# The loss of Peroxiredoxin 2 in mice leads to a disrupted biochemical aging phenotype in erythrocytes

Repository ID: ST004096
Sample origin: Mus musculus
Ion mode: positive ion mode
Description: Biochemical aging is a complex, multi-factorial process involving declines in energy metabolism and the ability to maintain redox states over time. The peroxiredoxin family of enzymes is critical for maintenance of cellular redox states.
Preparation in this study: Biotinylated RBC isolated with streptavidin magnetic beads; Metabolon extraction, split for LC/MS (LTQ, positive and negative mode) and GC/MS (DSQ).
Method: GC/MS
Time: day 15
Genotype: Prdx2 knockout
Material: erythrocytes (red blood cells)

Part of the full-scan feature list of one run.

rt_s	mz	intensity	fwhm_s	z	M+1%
233	54.1	1.1e5	1	-	-
233	79.0	7.1e4	2	-	-
233	68.1	6.4e4	2	-	-
233	84.1	1.1e5	4	-	-
233	114.3	2.1e5	2	-	-
233	189.2	1.0e5	4	-	-
234	192.9	9.2e4	1	-	-
234	265.0	6.6e4	3	-	-
234	206.3	1.5e5	2	-	-
234	145.7	6.5e4	2	-	-
234	105.0	2.5e5	1	1	12
234	282.2	1.3e5	2	-	-
234	119.4	1.1e5	2	-	-
234	283.2	8.2e4	2	-	-
234	104.1	6.9e4	2	-	-
234	170.1	8.1e4	2	-	-
235	79.0	6.6e4	2	-	-
235	133.1	8.3e4	7	-	-
236	191.6	9.4e4	1	-	-
237	282.1	1.3e5	1	-	-
237	205.8	9.4e4	2	-	-
237	143.1	7.5e4	2	-	-
237	267.2	6.0e4	2	-	-
237	157.1	2.5e5	1	1	17
237	128.8	1.5e5	2	-	-
237	131.1	1.1e5	2	-	-
238	66.2	8.3e4	5	-	-
238	209.4	6.7e4	2	-	-
238	75.8	9.6e4	1	-	-
238	93.1	6.2e4	1	-	-
238	190.2	5.9e4	3	-	-
239	50.3	5.8e4	2	-	-
239	209.1	1.2e5	1	-	-
240	76.2	1.6e5	3	-	-
240	96.2	1.1e5	2	-	-
240	206.1	8.0e4	3	-	-
240	132.9	6.7e4	2	-	-
241	282.1	6.7e4	5	-	-
242	129.3	6.4e4	1	-	-
242	83.2	6.4e4	4	-	-
